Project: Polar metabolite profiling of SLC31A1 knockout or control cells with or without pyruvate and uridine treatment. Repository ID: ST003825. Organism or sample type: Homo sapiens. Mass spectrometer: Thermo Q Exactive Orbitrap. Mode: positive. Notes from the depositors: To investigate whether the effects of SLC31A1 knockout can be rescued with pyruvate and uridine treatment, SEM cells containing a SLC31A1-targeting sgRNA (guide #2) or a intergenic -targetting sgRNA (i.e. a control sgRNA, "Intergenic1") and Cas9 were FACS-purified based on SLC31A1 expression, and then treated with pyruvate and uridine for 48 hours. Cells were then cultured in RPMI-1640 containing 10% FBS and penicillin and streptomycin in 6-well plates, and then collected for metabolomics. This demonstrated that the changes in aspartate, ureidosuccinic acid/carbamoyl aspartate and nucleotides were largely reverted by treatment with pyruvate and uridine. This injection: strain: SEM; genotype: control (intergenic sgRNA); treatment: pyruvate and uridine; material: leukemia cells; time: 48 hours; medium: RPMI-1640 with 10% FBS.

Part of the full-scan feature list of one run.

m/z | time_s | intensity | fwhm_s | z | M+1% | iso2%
667.007 | 186 | 5.0e4 | 9 | - | - | -
162.076 | 187 | 3.6e5 | 21 | - | - | -
126.055 | 187 | 2.6e5 | 28 | - | - | -
311.073 | 187 | 2.5e5 | 12 | - | - | -
208.108 | 187 | 2.0e5 | 57 | - | - | -
329.097 | 187 | 1.8e5 | 21 | - | - | -
199.108 | 187 | 1.3e5 | 28 | - | - | -
217.070 | 187 | 1.2e5 | 21 | - | - | -
184.108 | 187 | 1.1e5 | 22 | - | - | -
138.079 | 187 | 9.7e4 | 63 | - | - | -
200.092 | 187 | 9.1e4 | 58 | - | - | -
288.118 | 187 | 9.1e4 | 18 | - | - | -
278.144 | 187 | 7.8e4 | 28 | - | - | -
453.931 | 187 | 7.5e4 | 19 | - | - | -
896.843 | 187 | 7.4e4 | 13 | - | - | -
196.097 | 187 | 6.7e4 | 10 | - | - | -
185.083 | 189 | 3.7e5 | 10 | - | - | -
271.044 | 189 | 2.8e5 | 24 | - | - | -
327.117 | 189 | 2.0e5 | 33 | - | - | -
523.955 | 189 | 1.9e5 | 18 | - | - | -
139.050 | 189 | 1.7e5 | 25 | - | - | -
158.081 | 189 | 1.2e5 | 43 | - | - | -
144.065 | 189 | 1.2e5 | 53 | - | - | -
205.082 | 189 | 9.0e4 | 21 | - | - | -
166.040 | 189 | 8.9e4 | 19 | - | - | -
243.097 | 189 | 7.9e4 | 59 | - | - | -
226.118 | 189 | 7.6e4 | 16 | - | - | -
196.108 | 189 | 7.4e4 | 24 | - | - | -
263.069 | 189 | 7.3e4 | 10 | - | - | -
154.086 | 189 | 6.4e4 | 18 | - | - | -
209.153 | 189 | 6.1e4 | 25 | - | - | -
292.092 | 189 | 6.0e4 | 22 | - | - | -
791.619 | 189 | 5.8e4 | 18 | - | - | -
79.029 | 189 | 5.6e4 | 226 | - | - | -
222.031 | 189 | 5.6e4 | 9 | - | - | -
246.097 | 189 | 5.4e4 | 15 | - | - | -
169.060 | 190 | 1.9e5 | 18 | - | - | -
876.914 | 190 | 1.8e5 | 16 | 1 | 41 | -
185.158 | 190 | 1.6e5 | 19 | - | - | -
239.175 | 190 | 1.5e5 | 29 | - | - | -
121.039 | 190 | 1.1e5 | 24 | - | - | -
259.128 | 190 | 1.0e5 | 34 | - | - | -
84.044 | 190 | 8.4e4 | 30 | - | - | -
172.116 | 190 | 7.6e4 | 86 | - | - | -
147.076 | 190 | 7.5e4 | 10 | - | - | -
385.047 | 190 | 7.3e4 | 7 | - | - | -
343.129 | 190 | 6.6e4 | 10 | - | - | -
75.055 | 190 | 5.2e4 | 18 | - | - | -
311.087 | 190 | 5.1e4 | 24 | - | - | -
187.108 | 190 | 4.9e4 | 9 | - | - | -
373.122 | 192 | 2.9e5 | 21 | - | - | -
159.076 | 192 | 2.0e5 | 61 | - | - | -
119.060 | 192 | 1.2e5 | 22 | - | - | -
369.091 | 192 | 9.7e4 | 52 | - | - | -
487.004 | 192 | 7.5e4 | 43 | - | - | -
245.113 | 192 | 6.6e4 | 37 | - | - | -
259.092 | 192 | 6.5e4 | 22 | - | - | -
264.107 | 192 | 6.4e4 | 34 | - | - | -
310.110 | 192 | 4.8e4 | 10 | - | - | -
846.896 | 193 | 3.2e5 | 12 | 1 | 33 | 25
202.071 | 193 | 2.4e5 | 16 | - | - | -
245.065 | 193 | 2.2e5 | 25 | - | - | -
153.066 | 193 | 1.5e5 | 55 | - | - | -
124.039 | 193 | 1.4e5 | 25 | - | - | -
306.081 | 193 | 1.1e5 | 13 | - | - | -
187.060 | 193 | 7.8e4 | 29 | - | - | -
327.033 | 193 | 7.2e4 | 24 | - | - | -
377.163 | 193 | 7.1e4 | 15 | - | - | -
288.070 | 193 | 6.6e4 | 24 | - | - | -
158.190 | 193 | 5.8e4 | 56 | - | - | -
211.108 | 193 | 5.3e4 | 10 | - | - | -
685.013 | 193 | 5.1e4 | 10 | - | - | -
262.091 | 193 | 5.0e4 | 18 | - | - | -
193.133 | 193 | 4.9e4 | 71 | - | - | -
120.068 | 195 | 3.2e5 | 38 | - | - | -
302.050 | 195 | 2.7e5 | 16 | - | - | -
479.943 | 195 | 2.5e5 | 47 | - | - | -
341.096 | 195 | 2.1e5 | 75 | - | - | -
193.078 | 195 | 1.7e5 | 13 | - | - | -
177.066 | 195 | 1.6e5 | 37 | - | - | -
154.073 | 195 | 9.2e4 | 22 | - | - | -
112.039 | 195 | 8.2e4 | 52 | - | - | -
232.118 | 195 | 7.2e4 | 52 | - | - | -
478.952 | 196 | 2.6e5 | 50 | - | - | -
185.103 | 196 | 2.0e5 | 18 | - | - | -
289.065 | 196 | 1.3e5 | 16 | - | - | -
166.106 | 196 | 1.1e5 | 35 | - | - | -
107.060 | 196 | 8.6e4 | 38 | - | - | -
168.104 | 196 | 5.1e4 | 18 | - | - | -
283.174 | 196 | 4.8e4 | 15 | - | - | -
295.210 | 196 | 4.6e4 | 46 | - | - | -
323.103 | 198 | 2.4e5 | 10 | - | - | -
211.088 | 198 | 1.9e5 | 25 | - | - | -
213.098 | 198 | 9.1e4 | 104 | - | - | -
284.123 | 198 | 6.9e4 | 13 | - | - | -
80.049 | 198 | 6.4e4 | 50 | - | - | -
336.108 | 198 | 5.7e4 | 7 | - | - | -
160.060 | 198 | 4.9e4 | 24 | - | - | -
446.227 | 198 | 4.8e4 | 9 | - | - | -
152.070 | 199 | 2.5e5 | 22 | - | - | -
235.007 | 199 | 1.3e5 | 15 | - | - | -
269.046 | 199 | 1.1e5 | 7 | - | - | -
176.092 | 199 | 9.7e4 | 87 | - | - | -
382.069 | 199 | 7.8e4 | 50 | - | - | -
308.096 | 199 | 4.8e4 | 22 | - | - | -
210.092 | 199 | 4.6e4 | 10 | - | - | -
165.066 | 201 | 2.1e5 | 26 | - | - | -
131.034 | 201 | 2.0e5 | 15 | - | - | -
446.009 | 201 | 1.8e5 | 63 | - | - | -
446.002 | 201 | 1.3e5 | 65 | - | - | -
422.976 | 201 | 6.6e4 | 24 | - | - | -
128.090 | 201 | 6.6e4 | 25 | - | - | -
134.060 | 201 | 6.0e4 | 28 | - | - | -
342.099 | 201 | 4.9e4 | 13 | - | - | -
95.060 | 202 | 1.5e5 | 28 | - | - | -
285.107 | 202 | 8.1e4 | 34 | - | - | -
108.068 | 202 | 6.0e4 | 35 | - | - | -
146.081 | 202 | 4.5e4 | 15 | - | - | -
155.106 | 202 | 3.8e4 | 10 | - | - | -
269.113 | 204 | 1.8e5 | 77 | - | - | -
315.118 | 204 | 1.3e5 | 34 | - | - | -
150.055 | 204 | 9.7e4 | 65 | - | - | -
136.063 | 204 | 7.6e4 | 18 | - | - | -
124.076 | 204 | 4.2e4 | 13 | - | - | -
445.726 | 205 | 5.1e4 | 10 | - | - | -
111.493 | 205 | 4.6e4 | 62 | - | - | -
230.247 | 205 | 3.7e4 | 18 | - | - | -
171.076 | 207 | 3.2e5 | 37 | 1 | 10 | -
721.501 | 207 | 6.1e4 | 31 | - | - | -
150.102 | 207 | 4.5e4 | 24 | - | - | -
257.112 | 208 | 5.6e4 | 34 | - | - | -
193.061 | 208 | 4.8e4 | 16 | - | - | -
237.196 | 208 | 3.4e4 | 59 | - | - | -
681.476 | 208 | 3.3e4 | 7 | - | - | -
377.144 | 209 | 7.0e4 | 24 | - | - | -
84.064 | 209 | 6.9e4 | 100 | - | - | -
227.211 | 209 | 3.6e4 | 49 | - | - | -
150.026 | 209 | 3.3e4 | 13 | - | - | -
182.165 | 211 | 7.5e4 | 114 | - | - | -
270.315 | 211 | 6.9e4 | 56 | - | - | -
428.949 | 211 | 6.9e4 | 34 | - | - | -
270.061 | 211 | 6.1e4 | 40 | - | - | -
290.268 | 211 | 4.5e4 | 19 | - | - | -
356.107 | 211 | 3.8e4 | 81 | - | - | -
449.967 | 212 | 1.3e5 | 62 | - | - | -
229.081 | 212 | 1.3e5 | 71 | - | - | -
844.940 | 212 | 4.9e4 | 34 | - | - | -
870.938 | 212 | 4.6e4 | 89 | - | - | -
225.087 | 212 | 4.0e4 | 6 | - | - | -
311.178 | 212 | 3.5e4 | 12 | - | - | -
203.175 | 212 | 3.4e4 | 10 | - | - | -
258.061 | 214 | 5.5e4 | 38 | - | - | -
272.087 | 214 | 5.1e4 | 28 | - | - | -
312.114 | 214 | 4.9e4 | 40 | - | - | -
446.227 | 214 | 4.7e4 | 12 | - | - | -
166.105 | 214 | 4.0e4 | 12 | - | - | -
482.403 | 214 | 3.0e4 | 43 | - | - | -
246.060 | 214 | 2.9e4 | 13 | - | - | -
214.090 | 215 | 2.2e5 | 119 | - | - | -
234.133 | 215 | 1.3e5 | 57 | - | - | -
257.186 | 215 | 7.3e4 | 28 | - | - | -
187.079 | 215 | 6.6e4 | 47 | - | - | -
154.044 | 215 | 3.8e4 | 22 | - | - | -
211.169 | 215 | 3.5e4 | 94 | - | - | -
284.124 | 215 | 2.9e4 | 12 | - | - | -
229.118 | 217 | 1.4e5 | 28 | - | - | -
232.100 | 217 | 7.2e4 | 29 | - | - | -
215.066 | 217 | 7.1e4 | 50 | - | - | -
260.084 | 217 | 5.5e4 | 38 | - | - | -
294.115 | 217 | 4.7e4 | 18 | - | - | -
109.076 | 217 | 4.7e4 | 32 | - | - | -
283.092 | 217 | 4.0e4 | 15 | - | - | -
123.080 | 217 | 3.6e4 | 32 | - | - | -
116.070 | 217 | 3.6e4 | 34 | - | - | -
140.126 | 217 | 3.3e4 | 31 | - | - | -
257.065 | 218 | 2.0e5 | 66 | - | - | -
256.964 | 218 | 4.8e4 | 9 | - | - | -
127.050 | 218 | 3.4e4 | 10 | - | - | -
136.039 | 218 | 3.3e4 | 19 | - | - | -
326.105 | 218 | 3.0e4 | 10 | - | - | -
228.232 | 218 | 2.9e4 | 16 | - | - | -
379.970 | 218 | 2.7e4 | 9 | - | - | -
178.050 | 220 | 6.5e4 | 34 | - | - | -
480.948 | 220 | 5.0e4 | 10 | - | - | -
194.045 | 220 | 3.3e4 | 15 | - | - | -
414.228 | 220 | 3.2e4 | 9 | - | - | -
209.102 | 220 | 3.2e4 | 29 | - | - | -
185.165 | 220 | 2.9e4 | 13 | - | - | -
259.081 | 221 | 3.9e5 | 68 | - | - | -
230.066 | 221 | 3.6e5 | 41 | 1 | 12 | -
215.102 | 221 | 2.4e5 | 69 | - | - | -
843.938 | 221 | 1.5e5 | 52 | - | - | -
265.062 | 221 | 9.2e4 | 37 | - | - | -
388.086 | 221 | 5.8e4 | 9 | - | - | -
241.150 | 221 | 4.6e4 | 37 | - | - | -
326.252 | 221 | 3.7e4 | 56 | - | - | -
175.144 | 221 | 2.9e4 | 10 | - | - | -
132.102 | 221 | 2.7e4 | 16 | - | - | -
90.218 | 221 | 2.6e4 | 24 | - | - | -
154.050 | 223 | 1.0e5 | 35 | - | - | -
